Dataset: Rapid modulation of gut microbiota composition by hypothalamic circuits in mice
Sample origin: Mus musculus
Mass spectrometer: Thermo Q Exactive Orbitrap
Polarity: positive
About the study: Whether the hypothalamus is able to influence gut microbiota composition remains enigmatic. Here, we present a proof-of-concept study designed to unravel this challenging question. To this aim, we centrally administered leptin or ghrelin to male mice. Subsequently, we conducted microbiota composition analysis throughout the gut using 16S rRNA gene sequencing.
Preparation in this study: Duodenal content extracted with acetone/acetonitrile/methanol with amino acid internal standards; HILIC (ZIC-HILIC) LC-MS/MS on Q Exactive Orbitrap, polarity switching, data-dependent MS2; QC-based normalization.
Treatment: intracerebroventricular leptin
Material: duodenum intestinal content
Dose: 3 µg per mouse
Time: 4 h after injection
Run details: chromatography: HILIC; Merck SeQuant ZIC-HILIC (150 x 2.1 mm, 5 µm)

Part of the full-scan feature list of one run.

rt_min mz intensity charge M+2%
3.77 369.2159 6.8e4 - -
3.77 313.0518 6.5e4 - -
3.77 149.0396 6.0e4 - -
3.77 415.2546 5.2e4 - -
3.77 193.1699 3.9e4 - -
3.77 148.0909 3.9e4 - -
3.77 148.0340 3.8e4 - -
3.82 118.0862 1.2e6 - -
3.82 464.2822 5.9e5 1 -
3.82 426.3726 5.2e5 1 -
3.82 221.1105 4.7e5 - -
3.82 306.1115 4.4e5 1 -
3.82 446.2241 3.1e5 - -
3.82 194.1175 2.5e5 - -
3.82 442.3675 2.2e5 - -
3.82 533.3257 1.3e5 - -
3.82 286.1757 1.3e5 - -
3.82 402.1980 1.1e5 - -
3.82 498.3246 9.4e4 - -
3.82 316.1863 8.5e4 - -
3.82 144.1747 7.9e4 - -
3.82 548.3250 5.0e4 - -
3.82 463.2517 4.8e4 - -
3.82 178.1590 3.3e4 - -
3.82 212.1281 3.2e4 - -
3.82 167.0815 3.1e4 - -
3.82 140.1069 2.6e4 - -
3.88 200.2372 7.8e5 - -
3.88 482.2932 5.0e5 1 -
3.88 412.3569 1.5e5 - -
3.88 440.2501 1.1e5 - -
3.88 196.1332 5.1e4 - -
3.88 316.1502 5.0e4 - -
3.88 129.3309 4.1e4 - -
3.88 112.0757 3.7e4 - -
3.88 522.2858 3.6e4 - -
3.88 251.1851 3.0e4 - -
3.88 112.0870 2.5e4 - -
3.93 326.2071 2.2e5 - -
3.93 442.2292 6.8e4 - -
3.93 196.1081 4.1e4 - -
3.93 127.0502 2.9e4 - -
3.99 416.3885 5.0e5 - -
3.99 403.1643 1.0e5 - -
3.99 371.1920 8.5e4 - -
3.99 517.3704 7.4e4 - -
3.99 587.3400 5.0e4 - -
3.99 166.0974 3.5e4 - -
3.99 179.1542 3.5e4 - -
3.99 132.0655 3.4e4 - -
4.04 175.1263 1.5e6 - -
4.04 580.2431 1.7e5 1 -
4.04 384.1861 1.4e5 - -
4.04 545.2924 1.2e5 - -
4.04 414.2343 7.5e4 - -
4.04 503.3159 7.2e4 - -
4.04 562.3207 6.3e4 - -
4.04 95.0572 4.9e4 - -
4.04 211.1077 4.9e4 - -
4.04 534.3572 4.8e4 - -
4.04 141.0658 2.5e4 - -
4.09 155.1542 8.0e4 - -
4.09 330.1656 6.8e4 - -
4.09 171.0764 3.0e4 - -
4.09 152.0584 2.8e4 - -
4.09 388.3053 2.6e4 - -
4.15 122.0964 8.0e5 1 -
4.15 226.1226 7.3e5 1 -
4.15 496.2720 3.9e5 1 -
4.15 358.3311 3.1e5 1 -
4.15 222.1851 2.7e5 1 -
4.15 514.2833 1.9e5 1 -
4.15 402.3574 1.5e5 - -
4.15 601.3189 1.0e5 - -
4.15 84.0663 8.7e4 - -
4.15 280.2631 3.0e4 - -
4.20 173.1324 5.5e5 - -
4.20 227.1388 3.0e5 1 -
4.20 180.1381 2.5e5 - -
4.20 196.1120 1.5e5 - -
4.20 134.0600 1.4e5 - -
4.20 346.3219 1.3e5 - -
4.20 131.0855 1.2e5 - -
4.20 661.3184 9.0e4 1 -
4.20 329.1816 7.6e4 - -
4.20 151.0866 4.0e4 - -
4.20 165.1022 3.8e4 - -
4.20 73.0761 3.4e4 - -
4.20 543.2591 2.8e4 - -
4.20 192.1382 2.7e4 - -
4.20 137.1011 2.6e4 - -
4.20 72.0444 2.5e4 - -
4.26 146.9803 1.1e6 - -
4.26 60.0447 3.6e5 - -
4.26 155.1066 2.9e5 - -
4.26 186.2215 2.3e5 1 -
4.26 83.0398 2.2e5 - -
4.26 144.0654 2.1e5 - -
4.26 534.3083 1.9e5 - -
4.26 139.0500 1.9e5 - -
4.26 513.2989 1.8e5 1 -
4.26 215.1388 1.8e5 - -
4.26 226.1435 1.8e5 - -
4.26 387.1868 1.6e5 - -
4.26 326.1091 1.6e5 - -
4.26 375.1869 1.3e5 - -
4.26 104.0528 1.2e5 - -
4.26 788.5428 1.1e5 1 -
4.26 359.1919 9.6e4 - -
4.26 526.2862 8.5e4 - -
4.26 790.5580 8.1e4 - -
4.26 165.1274 6.8e4 - -
4.26 142.1590 5.8e4 - -
4.26 238.1434 5.5e4 - -
4.26 231.1700 3.0e4 - -
4.31 100.0756 1.2e6 - -
4.31 792.5752 3.4e5 1 -
4.31 320.1601 2.1e5 - -
4.31 432.4197 1.7e5 - -
4.31 261.1078 1.6e5 - -
4.31 219.0975 1.4e5 - -
4.31 794.5887 1.3e5 - -
4.31 601.3546 1.3e5 - -
4.31 141.1133 1.3e5 - -
4.31 781.3785 8.8e4 - -
4.31 417.2339 8.2e4 - -
4.31 293.1856 7.2e4 - -
4.31 330.2997 5.4e4 - -
4.31 472.2761 5.2e4 - -
4.31 360.1651 3.8e4 - -
4.31 181.0719 3.6e4 - -
4.31 165.1385 3.5e4 - -
4.31 249.0535 2.8e4 - -
4.31 131.0815 2.5e4 - -
4.37 269.1007 4.5e5 - -
4.37 188.2008 4.4e5 - -
4.37 446.3991 3.0e5 - -
4.37 67.0248 1.0e5 - -
4.37 573.3554 4.0e4 - -
4.37 160.1331 2.5e4 - -
4.42 764.5433 3.7e5 1 -
4.42 312.1298 2.6e5 - -
4.42 268.1189 1.7e5 - -
4.42 180.0877 9.0e4 - -
4.42 240.1954 8.2e4 - -
4.42 316.2299 8.0e4 - -
4.42 208.1695 6.9e4 - -
4.42 343.1971 5.8e4 - -
4.42 282.0096 4.8e4 - -
4.42 204.1495 3.8e4 - -
4.48 404.1420 1.2e6 - -
4.48 766.5589 9.6e5 1 -
4.48 444.3831 6.9e5 1 -
4.48 83.0577 5.7e5 - -
4.48 414.3361 5.3e5 1 -
4.48 96.0637 4.3e5 - -
4.48 373.2078 2.9e5 - -
4.48 357.2127 1.7e5 - -
4.48 196.1696 1.3e5 - -
4.48 432.3832 1.3e5 - -
4.48 121.0397 1.2e5 - -
4.48 868.4582 9.2e4 - -
4.48 332.2977 9.0e4 - -
4.48 299.0360 8.3e4 - -
4.48 577.5166 8.0e4 - -
4.48 162.1276 7.7e4 - -
4.48 191.1543 6.8e4 - -
4.48 197.0918 6.4e4 - -
4.48 92.0368 6.1e4 - -
4.48 345.1764 5.8e4 - -
4.48 110.0544 5.7e4 - -
4.48 117.1023 5.0e4 - -
4.48 209.1383 3.9e4 - -
4.48 97.0396 3.1e4 - -
4.53 178.0722 1.3e6 1 -
4.53 137.0377 9.9e5 1 -
4.53 137.0041 6.5e5 - -
4.53 137.0366 5.7e5 - -
4.53 372.3467 5.4e5 1 -
4.53 885.5706 4.4e5 1 16
4.53 137.0545 4.2e5 - -
4.53 60.0447 4.2e5 - -
4.53 67.0418 3.2e5 - -
4.53 119.0351 3.0e5 - -
4.53 272.1600 2.9e5 - -
4.53 442.3673 1.8e5 1 -
4.53 361.1712 1.6e5 - -
4.53 883.5546 1.6e5 1 -
4.53 401.2393 1.2e5 - -
4.53 92.0021 9.1e4 - -
4.53 636.3410 8.8e4 - -
4.53 837.5478 8.4e4 - -
4.53 170.0965 6.1e4 - -
4.53 61.0408 5.4e4 - -
4.53 89.0709 3.7e4 - -
4.53 68.0496 3.7e4 - -
4.58 274.0808 6.2e5 - -
4.58 159.0277 6.2e5 - -
4.58 178.1337 5.6e5 - -
4.58 154.0721 5.1e5 - -
4.58 110.0348 3.5e5 - -
4.58 650.3221 2.6e5 1 -
4.58 342.2999 2.5e5 1 -
4.58 83.0804 2.4e5 - -
4.58 290.1341 1.0e5 - -
4.58 160.0617 9.5e4 - -
4.58 68.2699 9.5e4 - -
4.58 151.0965 9.4e4 - -
4.58 82.0526 8.6e4 - -
4.58 119.0331 8.3e4 - -
4.58 90.0938 6.0e4 - -
4.58 81.0643 4.9e4 - -
4.58 125.1073 4.9e4 - -
4.58 97.0760 4.6e4 - -
4.58 109.0716 4.5e4 - -
4.58 83.0725 3.9e4 - -
4.63 652.3375 8.2e5 1 10
4.63 480.3542 6.1e5 1 -
4.63 250.1044 3.5e5 - -
4.63 64.0160 2.8e5 - -
4.63 175.0016 2.8e5 - -
4.63 79.9898 1.7e5 - -
4.63 158.0999 1.6e5 - -
4.63 182.1034 1.2e5 - -
4.63 137.0680 9.9e4 - -
4.63 324.2892 9.8e4 - -
4.63 788.3737 7.3e4 - -
4.63 167.0896 6.9e4 - -
4.63 195.0877 6.6e4 - -
4.63 282.2788 6.5e4 - -
4.63 236.2005 6.5e4 - -
4.63 426.2344 4.9e4 - -
4.69 74.0965 1.2e6 1 -
4.69 72.0808 6.9e5 1 -
4.69 104.0705 5.9e5 - -
4.69 160.1696 5.4e5 - -
4.69 130.0498 4.4e5 - -
4.69 430.3677 4.2e5 1 -
4.69 272.0999 2.8e5 - -
4.69 387.2233 2.6e5 - -
4.69 300.2892 1.8e5 - -
4.69 331.0955 1.3e5 - -
4.69 195.1492 1.0e5 - -
4.69 428.3520 9.0e4 - -
4.69 440.3518 8.4e4 - -
4.69 276.1010 7.1e4 - -
4.69 147.9836 6.6e4 - -
4.69 137.0293 5.4e4 - -
4.69 369.3508 4.6e4 - -
4.69 502.4977 4.5e4 - -
4.69 89.0426 3.8e4 - -
4.74 150.1277 3.0e5 - -
4.74 137.0650 1.3e5 - -
4.74 369.2127 8.4e4 - -
4.74 71.0604 4.0e4 - -
4.80 182.1539 6.0e5 - -
4.80 183.0916 1.4e5 - -
4.80 115.1230 1.2e5 - -
4.80 138.1278 9.3e4 - -
4.80 321.2167 8.6e4 - -
4.85 172.0603 5.7e5 - -
4.85 446.3990 5.2e5 1 -
4.85 211.0688 2.5e5 - -
4.85 129.0658 2.4e5 - -
4.85 171.0763 2.2e5 - -
4.85 340.1247 2.0e5 - -
4.85 141.1135 1.4e5 - -
4.85 147.0764 1.2e5 - -
4.85 173.1073 6.8e4 - -
4.85 190.0839 4.8e4 - -
4.85 302.1708 4.7e4 - -
4.85 714.5058 4.6e4 - -
4.85 199.1441 4.4e4 - -
4.85 218.1385 3.8e4 - -
4.85 199.1804 3.7e4 - -
4.91 118.0862 1.6e6 - -
4.91 220.1001 1.1e6 1 4
4.91 160.1331 8.1e5 - -
4.91 390.3209 3.8e5 1 -
4.91 168.0655 2.4e5 - -
4.91 247.1286 2.1e5 - -
4.91 229.1181 2.0e5 - -
4.91 84.0443 1.7e5 - -
4.91 145.9854 1.1e5 - -
4.91 371.2282 9.8e4 - -
4.91 151.1229 8.8e4 - -
4.91 148.0365 8.1e4 - -
4.91 130.0610 8.0e4 - -
4.91 291.1006 7.5e4 - -
4.91 166.0654 7.4e4 - -
4.91 389.1819 7.4e4 - -
4.91 148.0488 7.1e4 - -
4.91 150.0550 6.9e4 - -
4.91 492.2119 6.8e4 - -
4.91 149.0422 6.8e4 - -
4.91 740.5199 6.6e4 1 -
4.91 503.2455 6.3e4 - -
4.91 458.3625 6.3e4 - -
4.91 543.3129 6.1e4 - -
4.91 428.2497 5.7e4 - -
4.91 164.0541 5.5e4 - -
4.91 152.0818 5.4e4 - -
4.91 102.0371 5.4e4 - -
4.91 150.0468 4.9e4 - -
4.91 258.1446 4.8e4 - -
4.91 415.2182 4.5e4 - -
4.91 444.2447 4.4e4 - -
4.91 676.3659 4.3e4 - -
4.91 95.0572 4.2e4 - -
4.91 245.1859 3.9e4 - -
4.91 144.1747 3.9e4 - -
4.91 112.0757 3.8e4 - -
4.91 115.0502 3.6e4 - -
4.91 589.3510 3.4e4 - -
4.91 744.5508 3.3e4 - -
4.91 208.1331 2.7e4 - -
4.91 743.5394 2.7e4 - -
4.91 188.0917 2.6e4 - -
4.96 195.1227 2.3e5 - -
4.96 259.2013 1.9e5 - -
4.96 334.2371 1.6e5 - -
4.96 409.2440 1.3e5 - -
4.96 210.0915 1.3e5 - -
4.96 514.2834 1.3e5 1 -
4.96 156.1383 1.1e5 - -
4.96 593.3290 1.1e5 - -
4.96 274.1394 9.7e4 - -
4.96 122.0270 9.6e4 - -
4.96 470.2604 9.0e4 - -
4.96 122.0845 8.7e4 - -
4.96 229.1545 8.3e4 - -
4.96 224.1071 7.8e4 - -
4.96 76.0757 5.7e4 - -
4.96 157.0971 5.2e4 - -
4.96 153.0658 5.2e4 - -
4.96 500.3059 5.0e4 - -
4.96 520.2721 4.4e4 - -
4.96 105.9534 3.8e4 - -
4.96 388.3050 3.6e4 - -
4.96 168.1382 3.2e4 - -
4.96 151.0865 2.9e4 - -
4.96 430.2291 2.8e4 - -
4.96 764.5185 2.5e4 - -
5.02 180.1018 9.8e5 1 -
5.02 512.4672 6.3e5 - -
5.02 333.2168 3.5e5 1 -
5.02 432.3832 2.6e5 1 -
5.02 120.0807 2.4e5 - -
5.02 208.0637 1.4e5 - -
5.02 310.1646 1.2e5 - -
5.02 498.2559 5.2e4 - -
5.02 144.0807 3.3e4 - -
5.07 293.1128 5.3e5 1 -
5.07 484.4358 3.7e5 - -
5.07 541.1954 1.0e5 - -
5.07 456.2450 8.0e4 - -
5.07 558.2226 6.1e4 - -
5.07 808.4030 5.0e4 - -
5.07 91.0583 4.1e4 - -
5.07 132.0655 2.6e4 - -
5.12 245.0765 5.3e5 - -
5.12 476.3731 5.3e5 - -
5.12 472.3419 3.9e5 - -
5.12 474.3578 3.6e5 - -
5.12 113.0345 3.4e5 - -
5.12 482.4200 3.2e5 - -
5.12 480.4044 2.4e5 - -
5.12 777.3941 2.3e5 1 -
5.12 205.0971 1.4e5 - -
5.12 347.1381 1.2e5 - -
5.12 378.2383 1.0e5 - -
5.12 136.1120 7.5e4 - -
5.12 794.4211 7.4e4 - -
5.12 364.1166 4.8e4 - -
5.12 182.0811 4.0e4 - -
5.12 172.1331 3.6e4 - -
5.12 144.1382 3.0e4 - -
5.18 194.0672 1.5e6 - -
5.18 342.2635 8.5e5 - -
5.18 446.3258 7.4e5 1 -
5.18 194.1539 6.7e5 - -
5.18 442.3884 6.5e5 - -
5.18 166.1225 5.3e5 - -
5.18 214.1800 5.3e5 - -
5.18 685.3582 5.0e5 1 -
5.18 138.0913 4.9e5 1 -
5.18 139.0614 2.5e5 - -
5.18 668.3313 2.2e5 1 -
5.18 154.0376 2.0e5 - -
5.18 440.3725 2.0e5 - -
5.18 110.0348 1.4e5 - -
5.18 257.1129 1.3e5 - -
5.18 176.1181 6.4e4 - -
5.18 126.1277 6.2e4 - -
5.18 168.1230 5.9e4 - -
5.18 156.1018 4.3e4 - -
5.23 450.3579 1.2e6 1 -
5.23 82.0481 6.9e5 - -
5.23 414.3213 6.6e5 - -
5.23 83.0577 5.9e5 - -
